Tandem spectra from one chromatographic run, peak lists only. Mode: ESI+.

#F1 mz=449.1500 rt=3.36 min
181.0622 2
260.9921 10
269.1307 4
337.0237 38
353.1872 3
392.1101 3
393.0854 100

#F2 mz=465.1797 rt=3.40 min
331.1221 4
377.0940 3
387.1533 64
409.0701 57
433.1228 100
433.7701 2

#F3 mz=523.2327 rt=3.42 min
365.2080 7
405.2756 9
423.2565 8
425.2662 9
435.2612 13
444.0172 13
461.2406 9
463.1689 36
464.5176 9
465.1671 100
467.2798 8
479.3760 15
487.2734 8
491.0612 9
505.1451 48
506.1191 15
514.2943 15
517.5028 8

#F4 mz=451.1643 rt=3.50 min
331.1253 4
377.0798 2
387.1865 52
395.0608 100
433.1271 45

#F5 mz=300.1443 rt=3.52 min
160.1118 4
168.1305 2
224.9156 2
237.2036 8
240.1531 5
253.2212 5
254.2421 6
255.2923 3
264.2282 2
265.2445 3
268.2619 10
271.2548 2
272.2348 3
277.0219 2
281.2039 3
282.2061 34
283.1393 44
300.1437 100

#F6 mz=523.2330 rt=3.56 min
151.0822 3
294.3322 4
367.1989 2
379.4479 3
405.3214 4
406.8368 3
414.8002 3
447.3072 2
461.4007 2
463.1359 10
465.1138 100
466.2689 3
478.9826 2
487.2485 5
491.1748 2
504.1730 2
505.2132 11
506.2119 3

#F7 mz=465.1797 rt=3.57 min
331.1248 4
377.1047 3
387.1938 63
409.1316 33
433.1374 100
433.8134 3

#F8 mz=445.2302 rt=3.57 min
117.0383 30
146.1006 32
181.0843 49
271.2047 100
300.1480 66
315.1766 34
316.1823 60
341.0240 53
341.0862 31

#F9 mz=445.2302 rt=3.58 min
271.2056 17
307.2626 5
312.2353 5
315.1728 5
341.1723 4
355.2991 6
357.1990 5
385.0729 15
386.4296 6
387.2585 8
399.2441 10
401.1338 6
409.1649 10
413.3264 8
427.2907 97
428.3013 100
429.0746 37
436.8649 5

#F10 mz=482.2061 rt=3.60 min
404.2267 6
409.1820 4
419.2589 4
422.1984 5
423.1583 4
424.2499 3
425.2540 8
426.1510 8
438.0487 2
440.2359 2
441.2225 3
447.1152 4
450.3414 5
451.1758 2
463.3548 6
464.3800 16
465.1919 100

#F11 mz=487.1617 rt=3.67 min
297.1805 1
383.1702 1
386.9132 1
399.1480 1
405.3017 1
411.2097 2
427.1690 2
429.1713 1
431.1777 3
440.0050 1
451.0855 1
455.2581 1
468.3501 1
469.2232 5
470.2085 1
478.0740 1
481.3279 2
487.1607 100

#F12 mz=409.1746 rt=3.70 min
331.1434 61
349.2542 3
353.0665 3
377.0815 100
390.3713 2
391.2000 10

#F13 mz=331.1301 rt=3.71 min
83.0570 13
101.0454 5
174.9641 78
180.9871 8
191.0551 3
227.1114 10
231.0630 44
252.9542 4
255.0069 3
271.1710 4
273.2542 2
275.0272 100
285.2160 3
289.1335 3
301.1344 3
303.2751 3
312.2413 3
313.1507 22

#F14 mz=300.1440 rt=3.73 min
100.1187 3
132.0872 5
146.1120 4
160.1086 27
169.2149 3
198.1435 5
214.1789 3
225.1482 4
228.1846 5
236.2291 4
241.0368 5
254.1420 9
257.0891 4
258.2721 5
265.2371 14
272.2531 7
282.0718 58
283.0886 100

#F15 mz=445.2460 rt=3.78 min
223.1640 4
227.1116 3
253.0834 9
271.2361 27
314.3755 3
343.2644 3
347.2737 5
385.2022 3
387.0500 9
399.3717 8
409.1740 6
413.1670 3
415.0199 5
416.3661 3
427.4901 77
428.3307 100
429.0693 26
436.8364 7

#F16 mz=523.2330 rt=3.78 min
166.1967 3
283.1270 4
305.1003 2
387.0486 3
397.4295 2
403.2864 3
421.4350 3
438.1860 3
444.3489 3
458.9383 6
463.1813 12
465.1908 100
466.0829 3
466.9676 2
491.3022 4
505.2929 10
506.2468 3
514.7552 11

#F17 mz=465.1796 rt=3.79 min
331.1411 4
377.0841 3
387.1929 64
409.1043 37
433.1533 100
433.7991 3

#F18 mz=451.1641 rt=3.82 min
331.1724 4
377.1381 2
387.2169 51
395.1082 100
433.1654 45

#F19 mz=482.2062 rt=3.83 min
97.0046 14
133.0855 8
167.0469 7
174.0316 10
195.0414 12
197.0572 50
226.0629 12
230.0941 100
286.1565 45
331.1305 31
377.0892 11
386.2092 81
387.1921 19
404.2197 31
425.1130 21
426.1146 15
432.1700 20
433.1538 20

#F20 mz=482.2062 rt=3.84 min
386.2522 6
404.1860 18
409.1452 7
425.2249 6
426.1552 4
432.1127 4
433.2155 4
440.0802 5
450.1884 12
463.4449 3
464.3756 15
465.1988 100
466.0760 2

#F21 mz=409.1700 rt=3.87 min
117.0099 1
175.0150 1
313.1200 2
321.0289 1
331.1304 15
377.0914 15
391.1072 1
409.1750 100

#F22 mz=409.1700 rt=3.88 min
331.0864 66
331.7667 2
377.0411 100
391.1548 7

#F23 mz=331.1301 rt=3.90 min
83.0696 9
101.0875 4
175.0012 66
181.1167 5
227.0807 10
231.0352 42
253.0572 13
254.9519 5
271.1461 4
275.0562 100
283.1333 2
285.2309 3
289.1789 2
295.0804 3
301.2153 3
312.2884 2
313.1754 16
314.1089 3

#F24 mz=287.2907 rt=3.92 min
104.0964 8
128.1216 12
147.0929 100
201.1275 4
202.0128 4
229.2125 2
241.1568 3
259.2392 4
269.2305 15

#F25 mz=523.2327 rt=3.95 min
237.1659 3
351.2178 3
365.2933 2
434.1917 2
435.2325 2
449.2225 2
463.1261 7
465.1673 100
466.1540 2
479.5379 2
487.3077 2
505.3221 8
506.1210 3
514.7929 13

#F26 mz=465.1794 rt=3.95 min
331.1393 4
377.0521 3
387.1849 65
409.0960 44
433.1244 100
433.7696 3

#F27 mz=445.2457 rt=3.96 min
239.2702 7
283.2577 11
298.1706 6
303.1588 5
337.1593 8
349.4257 6
355.3466 20
369.3866 6
371.2288 17
381.3350 8
385.1964 13
387.2147 13
389.3103 15
409.6797 11
410.4246 11
427.4694 81
428.3049 100
429.1734 24

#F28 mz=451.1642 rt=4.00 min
331.1256 4
377.0498 2
387.1967 54
394.4518 5
395.0828 100
433.1461 47
434.1419 3

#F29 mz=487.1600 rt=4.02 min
244.1798 100
405.2692 10
427.1683 10
430.9659 17
439.9323 24
455.1110 16
468.1413 10
469.2568 32
470.2952 12
482.0213 11

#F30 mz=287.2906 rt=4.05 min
104.0650 12
128.0736 11
147.0824 100
269.2351 5
287.2877 60

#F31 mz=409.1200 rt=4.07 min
331.0909 63
353.1185 2
377.0648 100
391.1831 2

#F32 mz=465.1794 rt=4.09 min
331.1502 4
377.1812 2
387.1995 65
409.0867 42
433.1414 100
433.7751 3

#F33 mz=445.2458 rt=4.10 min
195.0178 2
385.2396 5
387.2805 2
409.2987 2
427.3543 50
428.3628 100
429.2810 4

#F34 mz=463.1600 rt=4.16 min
275.0080 12
351.0390 18
407.1016 100
463.1649 35

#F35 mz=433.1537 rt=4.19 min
147.0060 2
321.0214 20
347.0547 4
377.0445 100
377.8020 2
387.1615 4
388.1794 5

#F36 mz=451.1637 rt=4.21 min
331.1325 4
387.1749 51
395.0446 100
433.1293 43
434.1776 7

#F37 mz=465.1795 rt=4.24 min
331.1273 4
377.1577 3
387.1932 63
409.1108 54
433.1425 100

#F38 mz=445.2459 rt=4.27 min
135.0863 15
177.1703 22
183.1560 12
207.2556 21
235.0163 17
261.2966 18
285.2646 12
297.2541 38
333.2270 33
352.3692 21
375.3215 21
382.3313 11
385.3296 26
387.1925 12
413.4323 22
427.2891 68
428.4132 100
429.1373 30

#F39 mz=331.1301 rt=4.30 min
83.0873 12
101.0346 4
174.9953 69
181.0066 7
227.1164 8
231.0324 40
275.0575 100
301.1469 3
313.2100 3

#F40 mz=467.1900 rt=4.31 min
117.0097 5
181.0268 4
315.1262 4
331.1307 19
332.1344 31
333.1356 78
371.1888 13
377.0916 6
378.0957 11
379.0964 31
388.1975 6
389.1989 63
411.1215 13
433.1535 6
434.1566 11
435.1595 100
449.1805 7
467.1851 60

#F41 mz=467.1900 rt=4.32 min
332.1275 3
378.0780 2
387.2291 10
388.2092 62
389.1774 37
409.1866 8
410.1073 26
411.0869 15
433.2720 10
434.1710 100
435.1213 63

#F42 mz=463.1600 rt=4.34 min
275.0080 10
351.0390 18
407.1016 100
463.1645 26

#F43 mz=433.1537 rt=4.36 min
147.0370 2
321.0249 19
347.1196 4
377.1128 100
387.1797 3
388.1987 4

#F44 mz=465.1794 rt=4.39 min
331.1378 4
377.0978 2
387.2192 65
409.0927 27
433.1728 100

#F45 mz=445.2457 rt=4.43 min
132.9732 16
141.1682 12
183.0583 10
184.1602 8
193.0095 8
249.1295 24
259.1817 10
305.0287 24
311.1451 11
312.2926 19
333.2253 13
381.3081 18
387.0226 24
413.1301 42
427.2583 100
428.3260 12
429.0940 22
436.8149 24

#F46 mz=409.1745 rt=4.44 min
245.1393 3
331.1522 68
351.0442 3
352.0638 7
353.1562 6
377.0664 100
377.7782 3
391.3498 4

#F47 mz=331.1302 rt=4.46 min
83.0797 10
101.0109 4
175.0168 70
181.0202 7
227.0006 7
231.0672 39
275.0564 100
301.0970 3
313.1739 3
331.1304 28

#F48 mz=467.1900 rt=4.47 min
117.0099 6
323.0339 4
331.1306 21
332.1337 38
333.1357 78
371.1884 16
378.0934 17
379.0971 35
387.1905 9
388.1970 9
389.1990 61
410.1194 4
411.1233 12
433.1531 5
434.1567 16
435.1594 100
449.1733 7
467.1854 36

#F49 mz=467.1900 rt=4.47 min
332.1646 4
387.2781 11
388.2091 65
389.1785 43
409.1275 6
410.1241 22
411.1302 13
433.3134 12
434.2011 100
435.1260 69

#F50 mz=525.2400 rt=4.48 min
324.6624 4
351.3539 4
401.2118 6
419.1978 13
447.1740 7
452.6501 4
453.4366 9
457.8708 4
463.4503 52
465.1589 49
466.2034 100
467.2173 63
469.1887 56
483.2693 44
507.2331 12
508.1026 4
516.3077 99
517.0103 28

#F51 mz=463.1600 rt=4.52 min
275.0078 11
351.0391 17
406.1257 4
407.1016 100
463.1631 36

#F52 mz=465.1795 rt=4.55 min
331.1935 4
377.0920 2
387.1841 68
409.1092 29
433.1734 100

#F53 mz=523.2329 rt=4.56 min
137.1109 3
239.2071 4
269.0778 3
296.1643 3
343.0227 3
343.8333 4
387.1730 4
397.2388 4
433.1679 6
465.2407 100
505.3438 5
507.0036 3
517.1831 2

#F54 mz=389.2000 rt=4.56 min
175.0152 7
176.0191 4
177.0201 5
232.0810 3
233.0824 3
276.0714 4
277.0728 7
331.1286 2
332.1341 28
333.1359 100
389.1989 17

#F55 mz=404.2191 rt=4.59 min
166.9713 5
175.1141 9
198.1912 6
208.0968 5
303.1811 12
304.2458 5
314.6863 4
327.2185 14
330.2888 17
344.3268 8
346.0891 6
348.1049 8
349.0753 37
357.3026 6
369.2992 15
374.9662 5
386.3798 28
387.3104 100

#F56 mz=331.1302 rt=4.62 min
83.1004 10
101.0719 3
175.0244 68
181.0177 6
227.0478 8
231.0711 42
275.0145 100
301.2158 3
313.2573 2

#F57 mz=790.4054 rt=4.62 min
207.2656 23
234.9914 23
331.2900 58
367.2085 19
377.0836 32
382.2998 40
404.3425 37
407.7121 32
476.3663 19
564.6880 23
605.4291 91
660.4202 21
704.2713 20
713.8752 43
730.4479 18
764.8852 37
772.6391 100
773.6111 91

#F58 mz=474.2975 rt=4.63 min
91.9863 6
96.9245 6
193.1505 5
244.0736 13
300.1358 100
318.1467 4
331.1295 42
353.2539 5
356.1969 22
387.1948 13
409.1753 8
410.1772 5

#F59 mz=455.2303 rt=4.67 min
94.9679 4
119.0485 4
131.8910 4
145.9681 4
154.8634 5
209.0789 8
215.0684 5
221.8725 4
242.1304 5
261.1142 8
273.8483 5
288.9915 6
325.1299 4
331.1305 100
356.9959 4
360.8394 4
387.1931 57
404.2191 4

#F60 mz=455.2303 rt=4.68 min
267.2250 5
295.1329 6
307.0665 3
311.2603 4
325.2231 8
335.1758 4
362.6751 5
381.2541 14
387.2114 100
395.1066 10
397.3015 6
409.2805 7
419.3521 5
425.6704 4
427.3049 7
436.4050 8
437.2896 29
438.3456 4

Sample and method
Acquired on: LTQ Velos ETD
Method: lipidomics LC-MS/MS positive mode
Run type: pooled QC
Study: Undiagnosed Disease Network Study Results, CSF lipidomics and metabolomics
